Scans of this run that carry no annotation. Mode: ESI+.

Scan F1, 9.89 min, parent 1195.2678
  70.0642   7
  86.0957   14
  183.1492   8
  340.1880   6
  1191.7744   30
  1195.2717   100

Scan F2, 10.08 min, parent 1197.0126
  86.0957   15
  183.1493   7
  272.1705   4
  340.1871   4
  1191.2723   100
  1195.2710   16

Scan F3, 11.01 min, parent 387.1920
  71.0480   4
  83.0485   10
  91.0537   2
  101.0592   4
  147.1169   4
  175.0151   100
  227.0469   5
  275.0682   5
  331.1302   52
  387.1929   37

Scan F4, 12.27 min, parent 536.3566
  86.0957   3
  104.1064   100
  132.1015   21
  536.3574   59

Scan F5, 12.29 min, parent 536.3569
  86.0955   4
  104.1063   100
  132.1014   21
  536.3571   59

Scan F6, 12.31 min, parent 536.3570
  86.0959   4
  104.1064   100
  132.1014   21
  536.3570   42

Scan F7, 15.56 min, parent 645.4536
  86.0957   4
  104.1064   100
  132.1016   22

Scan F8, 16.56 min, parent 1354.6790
  669.3312   100
  686.3568   54
  691.3126   4
  1354.6801   15

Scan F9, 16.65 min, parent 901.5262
  95.0852   9
  109.0998   4
  262.2531   68
  280.2643   16
  366.0329   12
  500.4823   48
  518.4919   60
  901.5300   100

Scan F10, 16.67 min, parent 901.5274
  81.0698   4
  109.1012   5
  119.0860   5
  262.2533   82
  280.2637   18
  366.0357   14
  500.4831   54
  518.4929   63
  901.5321   100

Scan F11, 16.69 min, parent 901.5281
  95.0844   5
  262.2533   81
  280.2633   21
  322.9928   16
  500.4822   57
  518.4929   64
  901.5311   100

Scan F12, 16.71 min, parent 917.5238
  119.0854   3
  245.2271   6
  262.2539   57
  274.2533   2
  282.2227   100
  283.2254   18
  296.2590   12
  322.9935   20
  341.0046   6
  366.0381   6
  486.4688   3
  516.4793   41
  534.4899   33
  917.5259   9

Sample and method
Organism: Montastraea cavernosa
Instrument: impact II
Preparation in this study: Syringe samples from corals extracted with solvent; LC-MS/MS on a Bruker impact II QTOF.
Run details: material: coral syringe sample; treatment: control paste
Title: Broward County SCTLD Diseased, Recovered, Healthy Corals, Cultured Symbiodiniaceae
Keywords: Stony Coral Tissue Loss Disease, Montastraea cavernosa, Cultured Symbiodiniaceae, Field Corals, Corals, Broward County
Repository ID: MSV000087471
